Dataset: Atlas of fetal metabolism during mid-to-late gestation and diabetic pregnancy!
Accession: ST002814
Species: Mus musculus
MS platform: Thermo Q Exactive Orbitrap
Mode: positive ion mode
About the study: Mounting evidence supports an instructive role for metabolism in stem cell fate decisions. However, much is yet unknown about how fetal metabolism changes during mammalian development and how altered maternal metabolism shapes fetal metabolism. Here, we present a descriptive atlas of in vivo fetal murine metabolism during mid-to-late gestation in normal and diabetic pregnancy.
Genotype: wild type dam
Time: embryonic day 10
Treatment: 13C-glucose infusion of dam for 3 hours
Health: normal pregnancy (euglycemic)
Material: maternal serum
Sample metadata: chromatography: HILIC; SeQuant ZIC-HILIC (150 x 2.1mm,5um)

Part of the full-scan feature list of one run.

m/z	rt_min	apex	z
193.9878	13.96	6.2e3	-
314.1697	13.96	5.4e3	-
274.2730	13.96	5.1e3	-
145.0492	13.96	5.0e3	-
337.8978	14.02	2.2e5	-
354.9243	14.02	1.5e5	-
342.8532	14.02	7.3e4	-
359.8797	14.02	6.4e4	-
364.8351	14.02	5.9e4	-
386.8167	14.02	1.7e4	-
117.0699	14.02	1.0e4	-
380.8091	14.02	7.9e3	-
278.2106	14.02	6.6e3	-
358.8273	14.02	6.3e3	-
180.1014	14.02	5.9e3	-
171.0532	14.02	5.5e3	-
197.1530	14.02	5.3e3	-
198.1231	14.02	4.9e3	-
212.1050	14.08	3.1e4	-
136.0424	14.08	1.1e4	-
150.0758	14.08	7.0e3	-
166.0972	14.08	6.0e3	-
212.0120	14.14	4.6e4	-
118.0523	14.14	7.5e3	-
104.0427	14.14	7.5e3	-
270.1802	14.14	6.0e3	-
116.1070	14.14	4.9e3	-
212.0904	14.20	7.7e4	-
257.1679	14.20	8.8e3	-
162.1121	14.20	7.9e3	-
399.8896	14.20	6.0e3	-
147.1012	14.20	5.9e3	-
242.1571	14.20	5.9e3	-
215.1019	14.20	5.5e3	-
111.0805	14.20	5.4e3	-
240.1700	14.20	5.1e3	-
226.1068	14.20	5.0e3	-
141.0655	14.20	5.0e3	-
212.1292	14.26	4.2e4	-
212.1163	14.26	1.4e4	-
158.9216	14.26	1.3e4	-
212.0741	14.26	1.2e4	-
315.0674	14.26	9.7e3	-
212.0691	14.26	7.8e3	-
157.0856	14.26	6.4e3	-
165.1131	14.32	7.2e3	-
331.9431	14.43	8.1e3	-
195.9767	14.43	6.9e3	-
229.1537	14.43	6.1e3	-
200.1640	14.43	5.2e3	-
117.0910	14.43	4.9e3	-
122.0811	14.50	5.5e4	-
220.9246	14.50	3.0e4	-
154.0440	14.50	2.0e4	-
228.0972	14.50	1.5e4	-
280.1614	14.50	1.1e4	-
274.1752	14.50	8.5e3	-
216.1703	14.50	6.6e3	-
372.0701	14.50	4.5e3	-
415.2095	14.50	4.4e3	-
194.1171	14.55	6.3e4	-
212.1111	14.55	8.0e3	-
118.1003	14.55	6.0e3	-
186.1064	14.55	6.0e3	-
134.0808	14.55	5.7e3	-
331.0010	14.55	4.6e3	-
261.1201	14.61	4.5e4	1
257.1518	14.61	2.0e4	-
198.9428	14.61	1.3e4	-
118.1203	14.61	5.9e3	-
150.0263	14.61	5.3e3	-
286.2003	14.61	4.8e3	-
160.1076	14.61	4.8e3	-
232.1174	14.61	4.7e3	-
198.1231	14.61	4.5e3	-
91.0540	14.67	4.7e3	-
173.1281	14.73	8.2e3	-
427.9306	14.73	7.7e3	-
218.9355	14.73	7.2e3	-
178.0706	14.73	6.9e3	-
313.9325	14.73	6.6e3	-
334.9599	14.73	6.2e3	-
253.9663	14.73	5.2e3	-
298.9586	14.73	5.2e3	-
161.0917	14.73	5.2e3	-
368.0008	14.73	4.7e3	-
250.1795	14.73	4.6e3	-
118.0906	14.73	4.3e3	-
256.9826	14.79	1.1e4	-
278.9022	14.79	6.1e3	-
277.0940	14.84	1.1e4	-
541.0415	14.84	4.8e3	-
212.1748	14.90	3.2e4	-
414.8755	14.90	6.1e3	-
206.1019	14.90	5.2e3	-
264.1584	14.90	5.2e3	-
375.9360	14.96	3.3e4	-
373.9437	14.96	1.7e4	-
212.1348	14.96	1.4e4	-
545.9968	14.96	1.0e4	-
280.9827	14.96	9.6e3	-
347.9801	14.96	7.0e3	-
375.0072	14.96	5.5e3	-
370.9807	15.02	2.1e4	-
233.9670	15.02	1.9e4	-
311.9438	15.02	1.2e4	-
352.9361	15.02	6.9e3	-
462.1447	15.02	6.6e3	-
352.9197	15.02	6.5e3	-
223.9792	15.02	6.2e3	-
199.9894	15.02	4.9e3	-
210.0712	15.02	4.6e3	-
257.1518	15.08	2.3e4	-
284.1958	15.08	1.3e4	-
212.0778	15.08	7.2e3	-
275.1056	15.08	5.2e3	-
193.1429	15.08	4.6e3	-
197.0164	15.14	7.0e4	-
136.0212	15.14	4.5e4	-
212.1258	15.14	3.6e4	-
250.9934	15.14	3.5e4	-
198.0005	15.14	3.5e4	-
274.9932	15.14	3.3e4	-
212.1784	15.14	3.2e4	-
378.8992	15.14	2.6e4	1
251.9773	15.14	2.6e4	-
269.0037	15.14	1.4e4	-
432.8860	15.14	1.3e4	-
212.0719	15.14	1.1e4	-
313.9537	15.14	9.4e3	-
89.0713	15.14	7.1e3	-
434.8653	15.14	6.4e3	-
102.0131	15.14	6.4e3	-
199.9970	15.14	5.9e3	-
376.9363	15.14	5.3e3	-
221.0164	15.19	1.1e4	-
216.0474	15.19	1.0e4	-
352.9702	15.19	7.8e3	-
275.9424	15.19	6.6e3	-
308.9986	15.19	6.1e3	-
155.9898	15.19	6.0e3	-
346.9807	15.25	3.8e4	-
173.0165	15.25	1.8e4	-
355.9436	15.25	6.7e3	-
171.0881	15.25	5.8e3	-
347.9644	15.25	5.0e3	-
197.1530	15.25	4.9e3	-
452.8790	15.31	2.1e4	-
257.9666	15.31	9.6e3	-
354.0351	15.31	9.4e3	-
275.9772	15.31	9.3e3	-
156.0023	15.31	6.2e3	-
198.1485	15.31	4.1e3	-
241.0850	15.31	4.0e3	-
209.0683	15.37	5.4e4	-
351.9361	15.37	4.8e4	-
212.0130	15.37	3.9e4	-
257.1515	15.37	2.0e4	-
454.8676	15.37	1.5e4	-
277.9566	15.37	1.4e4	-
240.0472	15.37	8.7e3	-
377.9236	15.37	6.5e3	-
91.0541	15.37	4.8e3	-
164.1359	15.37	4.4e3	-
193.0943	15.43	9.5e4	1
297.9592	15.43	4.2e4	-
294.0242	15.43	8.5e3	-
538.8374	15.43	8.2e3	-
183.1012	15.43	7.7e3	-
199.9795	15.43	7.5e3	-
180.0024	15.43	5.2e3	-
200.1639	15.43	5.1e3	-
145.0492	15.43	4.7e3	-
289.9330	15.43	4.7e3	-
315.1481	15.43	4.1e3	-
212.1259	15.49	3.6e4	-
274.9430	15.49	2.0e4	-
174.0005	15.49	1.8e4	-
212.0677	15.49	5.9e3	-
450.0089	15.49	5.9e3	-
235.9770	15.49	5.5e3	-
376.8900	15.49	4.8e3	-
141.0655	15.49	4.3e3	-
273.9592	15.55	6.1e4	-
202.0681	15.55	4.2e4	1
257.1521	15.55	2.4e4	-
300.9216	15.55	1.4e4	-
167.1063	15.55	7.9e3	-
375.9020	15.55	6.6e3	-
159.1681	15.55	6.5e3	-
390.8758	15.55	6.2e3	-
190.1434	15.55	6.1e3	-
226.0970	15.55	5.4e3	-
436.8573	15.55	5.0e3	-
166.0972	15.55	5.0e3	-
203.0521	15.60	1.8e4	-
536.8609	15.60	9.6e3	-
476.8506	15.60	8.1e3	-
419.8914	15.60	6.9e3	-
335.1563	15.60	6.1e3	-
205.1178	15.60	4.9e3	-
212.1748	15.67	3.6e4	-
126.0524	15.67	2.6e4	-
200.2005	15.67	7.0e3	-
239.1483	15.67	5.3e3	-
143.0393	15.72	1.3e5	1
158.1648	15.72	7.3e4	-
196.9664	15.72	1.1e4	-
218.0418	15.72	7.7e3	-
316.9902	15.72	5.8e3	-
208.0886	15.72	5.4e3	-
250.0501	15.78	9.6e4	1
119.0395	15.78	7.2e4	-
374.9020	15.78	4.1e4	-
212.0618	15.78	4.1e4	-
219.9822	15.78	3.9e4	-
418.8917	15.78	3.6e4	-
195.9824	15.78	3.0e4	-
438.8388	15.78	1.4e4	-
242.9064	15.78	1.2e4	-
458.8843	15.78	9.9e3	-
215.0758	15.78	9.1e3	-
178.9683	15.78	8.5e3	-
440.8739	15.78	8.2e3	-
188.0266	15.78	7.6e3	-
272.0320	15.78	6.2e3	-
462.8811	15.78	5.2e3	-
344.8909	15.78	5.2e3	-
198.1231	15.78	4.3e3	-
180.9035	15.84	1.2e4	-
212.1379	15.84	9.8e3	-
136.1046	15.84	5.5e3	-
204.1592	15.84	4.6e3	-
212.0739	15.90	1.2e4	-
120.0235	15.90	1.1e4	-
212.1177	15.90	1.0e4	-
140.9587	15.90	8.4e3	-
256.0581	15.96	4.9e4	-
296.9251	15.96	3.7e4	-
340.9146	15.96	3.0e4	-
422.8629	15.96	2.2e4	-
159.9953	15.96	1.3e4	-
142.0262	15.96	1.3e4	-
384.9041	15.96	1.2e4	-
162.0703	15.96	1.1e4	-
222.9456	15.96	8.5e3	-
160.9010	15.96	7.7e3	-
544.8019	15.96	7.3e3	-
522.8217	15.96	6.9e3	-
240.9178	15.96	6.8e3	-
258.9791	15.96	6.1e3	-
255.0682	15.96	5.2e3	-
220.8957	15.96	5.1e3	-
164.9296	16.02	8.0e4	-
218.9480	16.02	3.4e4	-
212.1054	16.02	2.5e4	-
362.8963	16.02	2.5e4	-
406.8860	16.02	2.2e4	-
296.0505	16.02	1.9e4	-
144.0652	16.02	1.9e4	-
378.8730	16.02	1.6e4	-
340.0401	16.02	1.5e4	-
462.8559	16.02	9.3e3	-
310.9111	16.02	8.5e3	-
118.0725	16.02	6.2e3	-
400.8553	16.02	6.2e3	-
278.9269	16.02	5.2e3	-
202.9330	16.02	5.2e3	-
186.9114	16.08	3.1e4	-
212.1784	16.08	2.5e4	1
362.0217	16.08	1.4e4	-
524.8555	16.08	1.3e4	-
262.9372	16.08	1.2e4	-
328.9088	16.08	1.2e4	-
266.9138	16.08	1.1e4	-
306.9272	16.08	1.1e4	-
528.8275	16.08	1.1e4	-
424.0219	16.08	8.4e3	-
225.9666	16.08	8.3e3	-
608.8375	16.08	8.0e3	-
384.8787	16.08	7.9e3	-
248.9113	16.08	7.0e3	-
246.9222	16.08	6.7e3	-
178.0706	16.08	4.4e3	-
226.9036	16.14	3.4e4	-
204.9221	16.14	1.3e4	-
402.0142	16.14	1.2e4	-
284.9192	16.14	1.1e4	-
550.8100	16.14	7.0e3	-
228.9092	16.14	5.7e3	-
312.9060	16.19	2.7e4	-
266.8960	16.19	2.1e4	-
153.1270	16.19	1.3e4	-
145.0184	16.19	1.2e4	-
163.0290	16.19	1.1e4	-
127.0752	16.19	5.8e3	-
444.8476	16.25	1.1e4	-
506.8480	16.25	6.9e3	-
185.1533	16.25	6.7e3	-
142.0052	16.31	3.0e4	-
216.0658	16.31	1.2e4	-
115.0754	16.31	9.7e3	-
927.2845	16.36	1.7e4	-
842.8002	16.42	7.0e4	-
140.9711	16.42	6.3e4	-
759.3202	16.42	1.6e4	-
801.3106	16.42	1.5e4	-
128.9372	16.48	3.3e5	-
128.9678	16.48	2.2e5	-
168.9207	16.48	1.8e5	-
78.9560	16.48	1.3e5	-
128.9738	16.48	1.1e5	-
758.8181	16.48	9.8e4	-
685.8267	16.48	7.5e4	-
180.9634	16.48	5.5e4	-
926.7825	16.48	5.4e4	-
853.7907	16.48	4.7e4	-
212.0321	16.48	4.6e4	-
206.9427	16.48	4.6e4	-
789.8189	16.48	4.5e4	-
780.8002	16.48	3.2e4	-
696.8177	16.48	2.9e4	-
873.8001	16.48	2.9e4	-
184.9608	16.48	2.1e4	-
884.7914	16.53	3.1e5	1
738.8091	16.53	2.3e5	1
168.8866	16.53	2.0e5	-
968.7736	16.53	1.6e5	-
168.9395	16.53	1.5e5	-
822.7917	16.53	1.4e5	-
621.8546	16.53	1.4e5	-
590.8537	16.53	1.3e5	-
705.8363	16.53	1.2e5	-
663.8448	16.53	1.1e5	-
128.9319	16.53	1.1e5	-
906.7728	16.53	9.6e4	-
811.8001	16.53	9.4e4	-
601.8451	16.53	9.3e4	-
234.8230	16.53	7.2e4	-
727.8180	16.53	6.9e4	-
747.8274	16.53	6.5e4	-
314.9018	16.53	6.4e4	-
484.8938	16.53	6.3e4	-
559.8540	16.53	5.1e4	-
228.9505	16.53	3.9e4	-
591.3556	16.53	3.7e4	-
844.7732	16.53	3.7e4	-
398.8837	16.53	3.5e4	-
508.8451	16.59	3.7e5	-
592.8267	16.59	2.5e5	-
676.8091	16.59	2.3e5	-
486.8373	16.59	2.3e5	-
147.9977	16.59	1.9e5	-
552.8089	16.59	1.8e5	-
614.8103	16.59	1.8e5	-
640.8318	16.59	1.8e5	-
530.8269	16.59	1.8e5	-
862.8100	16.59	1.6e5	-
211.9512	16.59	1.4e5	-
682.8230	16.59	1.2e5	-
766.8054	16.59	1.1e5	-
724.8143	16.59	1.1e5	-
579.8632	16.59	1.1e5	-
946.7919	16.59	1.1e5	-
190.9533	16.59	7.6e4	-
186.9560	16.59	7.4e4	-
104.0084	16.59	6.8e4	-
808.7960	16.59	5.8e4	-
70.3157	16.59	5.1e4	-
209.9718	16.59	4.3e4	-
145.9797	16.59	3.2e4	-
524.8188	16.64	3.1e5	-
128.9482	16.64	3.0e5	-
794.8016	16.64	2.8e5	-
128.9572	16.64	2.6e5	-
105.0424	16.64	2.5e5	-
692.7829	16.64	2.1e5	-
698.7929	16.64	1.6e5	-
568.7835	16.64	1.3e5	-
546.8017	16.64	1.3e5	-
782.7751	16.64	1.0e5	-
234.9552	16.64	8.7e4	-
686.7746	16.69	3.7e5	-
224.9117	16.69	2.8e5	-
810.7751	16.69	2.6e5	-
540.7926	16.69	2.2e5	-
714.7682	16.69	1.8e5	-
630.7857	16.69	1.7e5	-
144.9318	16.69	1.6e5	-
184.9476	16.69	1.5e5	-
292.9069	16.69	1.1e5	-
358.8521	16.69	9.9e4	-
482.8531	16.69	7.8e4	-
560.8276	16.74	3.7e5	-
494.7665	16.74	3.4e5	-
702.7488	16.74	3.4e5	-
414.8446	16.74	3.3e5	-
864.7052	16.74	3.2e5	-
646.7610	16.74	2.3e5	-
144.9473	16.80	3.6e5	-
